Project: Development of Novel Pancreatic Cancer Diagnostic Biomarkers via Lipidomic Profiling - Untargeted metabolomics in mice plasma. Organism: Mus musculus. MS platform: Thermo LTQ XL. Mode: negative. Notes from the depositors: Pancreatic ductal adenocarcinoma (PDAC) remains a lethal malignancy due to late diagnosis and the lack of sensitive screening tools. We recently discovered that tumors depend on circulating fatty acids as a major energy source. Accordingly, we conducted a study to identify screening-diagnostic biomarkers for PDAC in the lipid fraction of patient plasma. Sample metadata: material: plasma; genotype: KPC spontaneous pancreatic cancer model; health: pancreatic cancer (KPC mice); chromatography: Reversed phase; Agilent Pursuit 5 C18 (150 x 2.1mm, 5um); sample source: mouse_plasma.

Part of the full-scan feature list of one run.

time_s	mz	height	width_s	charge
395	313.3	2.3e4	6	-
396	285.2	2.9e4	13	-
397	115.3	4.5e4	26	-
397	173.1	4.1e4	17	-
397	77.2	3.1e4	22	-
397	271.2	2.8e4	14	-
397	243.2	2.7e4	16	-
397	257.2	2.7e4	13	-
399	826.6	5.3e4	6	-
401	669.6	2.1e4	4	-
402	173.0	2.9e5	34	-
402	250.1	7.7e4	70	-
402	193.0	4.3e4	8	-
402	160.9	3.9e4	17	-
402	201.1	2.8e4	11	-
403	299.3	2.7e4	17	-
403	239.1	2.7e4	47	-
403	313.3	2.4e4	4	-
404	115.3	5.2e4	7	-
404	145.9	4.2e4	6	-
404	77.2	3.6e4	14	-
404	93.4	3.2e4	13	-
404	411.4	2.8e4	4	-
406	747.6	1.5e5	6	1
406	669.6	2.6e4	4	-
409	145.0	1.5e4	4	-
411	850.6	5.9e4	9	1
411	425.4	1.6e4	4	-
412	103.0	1.5e5	33	-
412	187.0	1.1e5	25	-
412	175.0	8.2e4	25	-
412	513.3	3.2e4	4	-
414	762.5	9.8e4	6	1
414	207.0	3.8e4	15	-
416	356.3	3.6e4	5	-
417	582.5	9.3e4	6	1
418	826.6	6.3e4	7	1
422	738.5	2.6e4	6	-
424	451.3	1.5e4	5	-
428	802.6	8.4e4	10	1
428	764.5	2.4e4	5	-
430	714.5	2.0e4	5	-
435	187.0	1.3e5	7	-
435	207.0	4.5e4	5	-
435	829.6	2.8e4	6	-
435	138.0	2.2e4	20	-
436	175.0	1.1e5	7	-
438	193.0	6.1e4	3	-
439	160.9	5.7e4	4	-
439	111.0	4.4e4	8	-
440	521.3	1.8e5	9	-
442	113.0	2.5e5	7	-
442	243.2	1.0e5	11	-
443	772.5	1.1e5	4	-
444	271.2	1.4e5	9	-
444	77.2	1.2e5	12	-
444	469.3	6.7e5	7	1
444	495.3	6.1e5	9	1
444	115.3	2.1e5	6	-
444	299.3	1.6e5	10	-
444	313.3	1.5e5	9	-
445	722.5	9.5e5	5	1
445	145.9	1.7e5	7	-
445	285.2	1.4e5	10	-
445	341.3	1.4e5	9	-
445	257.2	1.3e5	10	-
445	327.3	1.3e5	10	-
445	453.4	1.2e5	9	-
445	439.4	1.2e5	9	-
445	355.3	1.2e5	10	-
445	303.2	1.2e5	3	-
445	369.3	1.1e5	7	-
445	229.2	1.0e5	7	-
445	93.4	1.3e5	10	-
445	169.0	9.0e4	22	-
445	383.3	7.7e4	9	-
446	115.3	2.1e5	6	-
446	115.3	1.2e5	3	-
446	748.5	2.0e5	4	-
446	515.4	1.4e5	5	-
449	173.0	4.1e5	27	-
452	173.1	3.4e4	12	-
452	201.1	2.4e4	13	-
453	77.2	2.6e4	13	-
454	187.1	2.5e4	6	-
454	669.6	2.1e4	14	-
454	115.3	3.0e4	10	-
456	812.6	2.6e4	4	-
457	816.6	2.2e4	3	-
462	778.6	4.6e4	5	-
462	878.6	2.0e4	6	-
468	804.6	7.5e4	9	1
472	103.0	2.0e5	31	-
472	207.0	4.3e4	33	-
472	145.0	2.0e4	31	-
472	93.4	1.5e4	7	-
473	299.3	1.7e4	4	-
478	854.6	5.6e4	10	1
478	572.4	2.3e4	5	-
478	153.0	2.2e4	32	-
